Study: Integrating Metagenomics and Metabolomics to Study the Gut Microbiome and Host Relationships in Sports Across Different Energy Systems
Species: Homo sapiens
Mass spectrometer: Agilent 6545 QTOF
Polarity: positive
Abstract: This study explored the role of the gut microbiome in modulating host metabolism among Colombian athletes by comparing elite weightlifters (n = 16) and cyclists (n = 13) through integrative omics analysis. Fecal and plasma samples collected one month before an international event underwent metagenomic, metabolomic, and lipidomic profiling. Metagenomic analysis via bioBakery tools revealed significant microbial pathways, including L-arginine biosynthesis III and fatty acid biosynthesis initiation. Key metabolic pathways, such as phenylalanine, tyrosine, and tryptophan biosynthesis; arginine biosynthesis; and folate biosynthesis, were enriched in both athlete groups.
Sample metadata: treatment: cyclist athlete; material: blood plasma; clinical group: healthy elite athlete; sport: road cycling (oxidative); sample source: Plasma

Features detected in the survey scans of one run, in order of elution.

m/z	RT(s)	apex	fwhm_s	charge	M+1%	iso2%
107.049	15	2.5e3	8	-	-	-
72.946	20	2.9e3	12	-	-	-
73.938	26	1.4e3	16	-	-	-
99.958	28	1.9e3	22	-	-	-
117.935	31	1.9e3	9	-	-	-
84.938	31	1.5e3	4	-	-	-
174.900	32	1.4e3	6	-	-	-
56.965	33	7.9e3	3	-	-	-
68.999	33	6.4e3	3	-	-	-
978.686	33	2.6e3	4	-	-	-
959.964	34	5.6e3	4	-	-	-
280.093	36	7.9e3	4	-	-	-
80.948	36	7.5e3	4	-	-	-
269.049	37	3.8e3	4	-	-	-
175.119	37	2.5e3	7	-	-	-
369.010	38	8.5e3	3	-	-	-
279.057	38	6.8e3	3	-	-	-
981.181	38	6.8e3	3	-	-	-
389.973	38	2.7e3	4	-	-	-
138.054	38	1.9e3	6	-	-	-
154.011	38	1.7e3	5	-	-	-
405.947	38	1.5e3	4	-	-	-
85.029	39	7.1e3	4	-	-	-
959.199	39	6.5e3	3	-	-	-
944.227	39	5.0e3	3	-	-	-
135.044	39	4.8e3	4	-	-	-
682.063	39	4.5e3	5	-	-	-
485.359	39	4.0e3	4	-	-	-
145.050	39	3.9e3	3	-	-	-
194.118	39	3.7e3	3	-	-	-
241.155	39	3.5e3	3	-	-	-
158.118	39	3.1e3	3	-	-	-
258.110	39	2.9e3	5	-	-	-
152.009	39	2.8e3	4	-	-	-
126.030	39	2.8e3	4	-	-	-
101.059	39	2.6e3	10	-	-	-
367.992	39	2.3e3	6	-	-	-
1012.110	39	1.4e3	5	-	-	-
136.076	40	9.3e3	4	-	-	-
116.071	40	7.8e3	11	-	-	-
974.154	40	7.6e3	5	1	59	-
123.045	40	5.0e3	4	-	-	-
990.127	40	4.7e3	5	1	38	-
119.049	40	4.5e3	3	-	-	-
324.002	40	3.3e3	7	-	-	-
142.086	40	2.7e3	4	-	-	-
146.045	40	2.7e3	10	-	-	-
203.103	40	2.7e3	12	-	-	-
698.036	40	2.5e3	5	-	-	-
133.101	40	2.5e3	10	-	-	-
383.966	40	2.3e3	5	-	-	-
923.219	40	2.3e3	5	1	53	-
77.039	40	2.0e3	3	-	-	-
147.045	40	2.0e3	3	-	-	-
937.206	40	2.0e3	4	-	-	-
162.090	40	1.8e3	9	-	-	-
158.045	40	1.7e3	7	-	-	-
264.988	40	1.7e3	8	-	-	-
115.079	40	1.5e3	10	-	-	-
134.045	41	7.1e3	10	-	-	-
104.071	41	7.0e3	11	-	-	-
294.134	41	7.0e3	10	1	24	-
88.040	41	6.2e3	10	-	-	-
915.228	41	4.4e3	5	1	39	-
609.148	41	4.3e3	9	-	-	-
130.050	41	3.7e3	8	-	-	-
331.088	41	3.7e3	6	-	-	-
142.050	41	3.4e3	9	-	-	-
607.161	41	3.0e3	9	1	50	-
162.079	41	1.8e3	8	-	-	-
950.177	41	1.7e3	7	-	-	-
899.247	41	1.6e3	6	-	-	-
1005.084	41	1.5e3	7	1	66	-
115.087	41	1.3e3	10	-	-	-
939.194	41	1.3e3	5	-	-	-
585.189	41	1.3e3	6	-	-	-
901.237	42	8.6e3	8	1	38	14
676.053	42	7.2e3	6	1	34	19
188.079	42	5.7e3	10	-	-	-
928.194	42	4.5e3	7	1	29	-
189.087	42	3.7e3	23	-	-	-
641.108	42	1.9e3	10	1	57	67
60.045	42	1.8e3	5	-	-	-
342.015	42	1.6e3	10	-	-	-
271.051	42	1.6e3	7	-	-	-
187.072	43	9.1e3	15	-	-	-
983.103	43	4.7e3	9	1	70	-
133.091	43	4.5e3	11	-	-	-
129.066	43	2.3e3	10	-	-	-
287.055	43	1.8e3	10	-	-	-
100.040	43	1.6e3	11	-	-	-
111.056	43	1.4e3	12	-	-	-
647.021	43	1.3e3	42	-	-	-
235.093	44	7.6e3	17	1	10	-
86.078	44	4.1e3	11	-	-	-
349.018	44	3.4e3	14	1	35	-
143.082	44	2.7e3	21	-	-	-
636.105	44	2.2e3	9	-	-	-
872.184	45	2.3e3	9	1	31	-
97.076	45	2.3e3	16	-	-	-
231.056	45	1.6e3	17	-	-	-
662.059	45	1.5e3	24	-	-	-
98.984	47	6.3e3	16	-	-	-
640.106	47	2.2e3	13	-	-	-
130.087	47	2.1e3	6	-	-	-
284.080	47	1.6e3	5	-	-	-
114.997	47	9.2e3	4	-	-	-
133.008	47	7.7e3	4	-	-	-
224.128	47	6.9e3	6	-	-	-
142.086	47	6.0e3	4	-	-	-
133.032	47	5.8e3	5	-	-	-
85.029	47	4.8e3	3	-	-	-
98.035	47	4.5e3	5	-	-	-
243.006	47	4.4e3	30	-	-	-
145.050	47	3.8e3	4	-	-	-
111.008	47	3.1e3	4	-	-	-
171.022	47	2.3e3	8	-	-	-
262.129	47	2.1e3	6	-	-	-
199.016	47	2.0e3	7	-	-	-
174.009	47	2.0e3	28	-	-	-
229.999	47	1.8e3	21	-	-	-
139.002	47	1.4e3	4	-	-	-
300.024	47	1.3e3	22	-	-	-
100.076	47	1.3e3	7	-	-	-
241.155	48	5.9e3	13	1	19	-
367.991	48	1.7e3	8	-	-	-
344.015	48	1.6e3	12	-	-	-
118.065	49	8.9e3	4	-	-	-
107.049	49	8.8e3	4	1	10	-
182.081	49	8.4e3	4	-	-	-
109.065	49	7.5e3	4	-	-	-
527.083	49	5.5e3	4	-	-	-
137.059	49	4.9e3	5	-	-	-
819.173	49	4.0e3	3	-	-	-
108.081	49	3.8e3	4	-	-	-
117.057	49	3.5e3	4	-	-	-
91.054	49	2.4e3	5	-	-	-
105.044	49	2.1e3	3	-	-	-
161.099	49	1.7e3	23	-	-	-
174.077	49	1.7e3	4	-	-	-
115.979	49	1.6e3	15	-	-	-
137.091	49	1.6e3	4	-	-	-
329.095	49	1.3e3	4	-	-	-
693.022	50	1.8e3	24	-	-	-
121.075	50	1.5e3	9	-	-	-
691.013	51	2.3e3	38	-	-	-
158.962	51	1.7e3	8	-	-	-
112.100	52	5.3e3	26	-	-	-
337.147	52	1.9e3	7	-	-	-
136.040	53	6.9e3	4	-	-	-
154.050	53	5.2e3	4	-	-	-
111.092	53	1.6e3	11	-	-	-
276.144	54	3.6e3	4	-	-	-
108.045	54	3.6e3	5	-	-	-
692.019	54	3.0e3	36	-	-	-
72.946	54	1.3e3	11	-	-	-
257.112	55	2.2e3	6	-	-	-
110.060	55	1.4e3	5	-	-	-
769.194	55	1.4e3	7	-	-	-
294.137	55	1.3e3	5	-	-	-
477.105	56	5.4e3	5	1	21	-
86.097	56	2.2e3	8	-	-	-
70.065	56	1.8e3	6	-	-	-
139.050	56	1.4e3	7	-	-	-
82.945	57	1.4e3	20	-	-	-
159.065	58	2.0e3	7	-	-	-
85.029	58	1.5e3	6	-	-	-
127.051	59	1.8e3	5	-	-	-
262.165	60	2.7e3	7	-	-	-
99.092	60	1.6e3	26	-	-	-
90.903	61	1.5e3	20	-	-	-
166.072	62	2.6e3	5	-	-	-
113.107	63	1.6e3	8	-	-	-
130.073	64	1.5e3	9	-	-	-
157.006	65	2.1e3	11	-	-	-
170.914	67	1.9e3	17	-	-	-
110.035	67	1.6e3	9	-	-	-
288.144	67	1.4e3	4	-	-	-
151.062	69	6.3e3	7	-	-	-
97.008	69	1.5e3	18	-	-	-
75.974	70	1.3e3	20	-	-	-
137.046	71	1.5e3	6	-	-	-
132.088	72	7.5e3	21	-	-	-
121.075	73	2.1e3	8	-	-	-
163.086	73	1.6e3	7	-	-	-
367.151	75	1.7e3	6	1	33	-
72.946	77	2.0e3	32	-	-	-
99.959	77	1.3e3	41	-	-	-
146.060	79	8.6e3	6	1	9	-
174.055	79	2.4e3	6	-	-	-
192.066	79	2.2e3	7	-	-	-
240.102	79	1.6e3	5	-	-	-
136.076	80	6.5e3	6	-	-	-
120.044	80	5.2e3	6	-	-	-
209.092	80	2.5e3	5	-	-	-
121.105	81	5.3e3	6	-	-	-
112.051	81	4.7e3	7	-	-	-
293.145	81	2.9e3	5	-	-	-
117.058	81	2.0e3	7	-	-	-
105.045	82	8.8e3	6	-	-	-
